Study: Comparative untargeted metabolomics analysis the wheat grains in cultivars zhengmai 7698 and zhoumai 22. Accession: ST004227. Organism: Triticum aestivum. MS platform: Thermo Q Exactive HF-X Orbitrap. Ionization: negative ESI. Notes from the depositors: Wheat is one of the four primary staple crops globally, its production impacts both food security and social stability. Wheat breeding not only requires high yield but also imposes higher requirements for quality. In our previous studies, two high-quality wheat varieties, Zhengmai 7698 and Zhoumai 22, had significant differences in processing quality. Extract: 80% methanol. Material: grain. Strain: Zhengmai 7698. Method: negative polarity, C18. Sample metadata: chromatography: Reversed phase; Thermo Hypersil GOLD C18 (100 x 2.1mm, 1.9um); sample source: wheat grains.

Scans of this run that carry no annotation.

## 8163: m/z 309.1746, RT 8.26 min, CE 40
62.069:1 79.957:3 96.959:40 102.957:1 104.953:36 110.976:5 112.986:5 122.966:2 122.976:3 146.962:2 151.805:1 172.942:3 174.956:2 178.950:3 204.991:4 224.999:1 240.935:5 240.992:4 242.988:2 268.986:3 288.996:5 291.200:2 300.993:4 309.175:100

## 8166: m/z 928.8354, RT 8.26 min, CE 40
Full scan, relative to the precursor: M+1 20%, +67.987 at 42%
137.823:18 169.991:17 300.999:100 523.773:19 660.841:18

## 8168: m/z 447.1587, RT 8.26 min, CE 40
59.013:1 118.965:4 146.960:47 160.978:2 174.931:2 174.955:100 208.976:3 225.007:8 242.917:2 242.943:47 243.200:2 300.993:6 310.931:7 311.188:3

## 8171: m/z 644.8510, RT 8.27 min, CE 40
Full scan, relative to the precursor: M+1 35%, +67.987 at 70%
300.942:63 301.002:100 549.435:54 550.012:69

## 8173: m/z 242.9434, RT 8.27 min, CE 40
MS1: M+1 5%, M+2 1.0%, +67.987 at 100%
59.013:14 118.965:15 146.960:71 160.976:3 174.955:100

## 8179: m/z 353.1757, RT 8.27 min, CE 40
59.052:2 96.959:10 105.991:2 120.961:10 148.957:24 174.957:2 179.036:2 180.042:22 197.006:2 216.944:11 264.993:3 266.988:4 284.110:7 284.935:4 285.210:6 285.244:100 300.988:11 305.212:2 307.231:2 332.995:2

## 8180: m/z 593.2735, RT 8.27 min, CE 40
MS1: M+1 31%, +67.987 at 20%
78.959:24 108.150:7 152.995:37 213.792:100 229.803:6 241.015:7 277.221:26 300.998:30 315.052:8 593.273:61

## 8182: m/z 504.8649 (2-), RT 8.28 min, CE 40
70.240:12 136.933:18 146.962:27 164.926:100 169.746:14 174.958:38 213.755:13 213.792:67 213.831:50 213.870:16 221.681:20 221.702:24 232.918:38 242.945:21 279.236:30 300.907:47 300.985:19 310.937:15 368.895:21 444.998:20 497.789:13 506.997:14 540.933:13 568.258:12

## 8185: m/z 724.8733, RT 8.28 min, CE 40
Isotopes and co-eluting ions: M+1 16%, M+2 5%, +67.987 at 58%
61.898:13 112.985:15 214.011:100 214.038:85 221.196:16 247.201:12 300.990:55 644.795:11

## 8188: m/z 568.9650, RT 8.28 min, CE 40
59.078:15 67.967:15 112.984:100 118.992:18 168.990:64 191.248:18 218.989:26 268.985:49 297.245:27 300.971:82 301.014:61 318.983:34 365.234:32 368.978:18 432.247:19 468.320:18

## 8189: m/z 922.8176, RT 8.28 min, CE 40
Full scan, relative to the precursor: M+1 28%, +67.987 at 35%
170.180:33 186.790:32 300.966:42 301.009:100 304.786:30 557.244:37 611.227:27 782.771:26

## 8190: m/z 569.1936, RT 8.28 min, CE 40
92.928:9 112.985:59 118.992:8 120.905:7 148.862:7 160.976:15 168.991:27 214.857:100 218.988:21 228.965:8 268.986:15 297.248:22 300.974:18 301.009:14 318.983:18 365.236:24

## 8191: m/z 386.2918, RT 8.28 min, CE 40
54.979:3 67.984:3 73.984:3 96.963:3 112.985:100 113.988:47 114.990:4 139.177:3 180.974:10 181.978:8 218.138:20 248.936:3 248.963:9 249.964:14 300.989:7 368.270:3

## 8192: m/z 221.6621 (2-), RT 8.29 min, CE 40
59.013:17 62.520:49 123.765:15 145.317:14 147.942:15 153.017:14 154.992:94 161.025:14 171.857:15 173.004:21 180.993:17 191.001:15 192.989:17 200.998:28 300.980:100 301.344:14 357.279:16 381.507:16

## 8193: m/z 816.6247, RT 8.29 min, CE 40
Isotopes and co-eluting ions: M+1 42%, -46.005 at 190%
291.889:27 300.981:100 301.029:28 398.439:24 550.637:28 606.875:29

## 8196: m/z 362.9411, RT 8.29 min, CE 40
65.052:3 70.966:2 86.993:3 102.988:3 114.988:15 130.983:44 158.978:100 226.966:37 277.225:3 295.228:52 300.985:19 302.989:5 317.210:13 322.996:5 342.996:3

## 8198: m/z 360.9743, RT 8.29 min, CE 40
89.023:91 112.986:11 156.998:18 157.011:100 183.889:7 233.009:8 252.992:12 280.986:9 293.181:29 293.215:17 300.995:97 304.822:9 309.010:9 340.997:24

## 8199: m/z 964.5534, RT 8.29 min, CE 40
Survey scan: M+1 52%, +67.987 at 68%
112.977:8 112.985:10 215.068:100 300.979:24 405.341:9 511.519:10 550.836:8 884.167:10

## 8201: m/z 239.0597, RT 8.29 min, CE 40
74.990:2 79.030:2 91.021:4 94.108:2 102.956:100 112.986:9 115.909:2 124.004:2 149.009:2 154.123:2 159.158:2 170.946:2 190.995:6 195.141:2 197.136:2 199.002:3 218.990:7 219.010:4 223.028:62

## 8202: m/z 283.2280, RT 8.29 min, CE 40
53.938:25 77.937:29 99.898:27 116.995:35 128.996:38 166.994:55 178.995:41 194.988:56 214.995:69 216.992:100 222.982:34 223.004:45 242.991:86 254.989:56 262.999:100 266.967:34

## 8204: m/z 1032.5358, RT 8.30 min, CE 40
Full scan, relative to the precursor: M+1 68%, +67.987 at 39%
126.871:25 203.221:24 300.962:75 301.020:100 711.202:36

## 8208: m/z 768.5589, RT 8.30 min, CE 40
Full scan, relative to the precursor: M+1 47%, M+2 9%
78.958:19 82.046:3 159.102:4 168.044:5 215.122:7 215.148:33 224.070:4 255.234:5 279.233:86 280.240:7 281.249:100 300.975:9 314.778:4 504.316:4 768.559:5

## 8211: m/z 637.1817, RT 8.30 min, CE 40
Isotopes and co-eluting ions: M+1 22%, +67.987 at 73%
112.985:70 177.848:35 214.769:77 218.826:32 258.813:38 300.975:100 301.017:56 365.230:33 550.280:34

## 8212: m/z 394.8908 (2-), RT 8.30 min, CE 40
62.501:20 96.960:9 102.948:61 112.986:9 146.938:87 161.072:8 174.958:13 190.928:100 206.879:8 231.515:8 258.919:14 300.989:59 326.190:9 375.003:8 379.004:8 566.677:8 600.911:9 709.411:12 709.529:12 789.592:9

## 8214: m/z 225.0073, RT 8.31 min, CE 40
59.013:3 74.990:7 89.023:25 92.995:4 128.996:5 150.989:3 156.990:5 157.013:10 164.997:4 176.997:6 179.057:5 185.005:4 204.992:27 205.010:7 208.976:93 225.010:100

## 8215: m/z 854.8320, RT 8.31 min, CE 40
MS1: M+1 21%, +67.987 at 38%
185.779:30 294.957:32 300.975:100 301.038:49 410.168:31 638.530:30 709.710:43 813.767:30

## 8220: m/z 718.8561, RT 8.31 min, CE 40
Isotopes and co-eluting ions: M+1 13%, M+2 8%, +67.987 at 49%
65.025:6 101.129:6 144.965:7 174.957:7 214.274:100 301.003:24 365.388:7 443.039:7 552.910:6

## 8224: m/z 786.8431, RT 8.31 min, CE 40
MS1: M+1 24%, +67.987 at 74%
300.962:32 301.004:100 392.301:12 710.194:21 710.334:28

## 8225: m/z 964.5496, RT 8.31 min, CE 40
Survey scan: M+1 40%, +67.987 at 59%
112.986:42 269.131:27 300.966:50 301.008:100 397.711:35 436.219:29 609.285:26 611.375:27 624.432:30 710.513:63 947.548:33

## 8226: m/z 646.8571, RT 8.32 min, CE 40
188.112:53 300.970:99 301.020:100 586.246:57
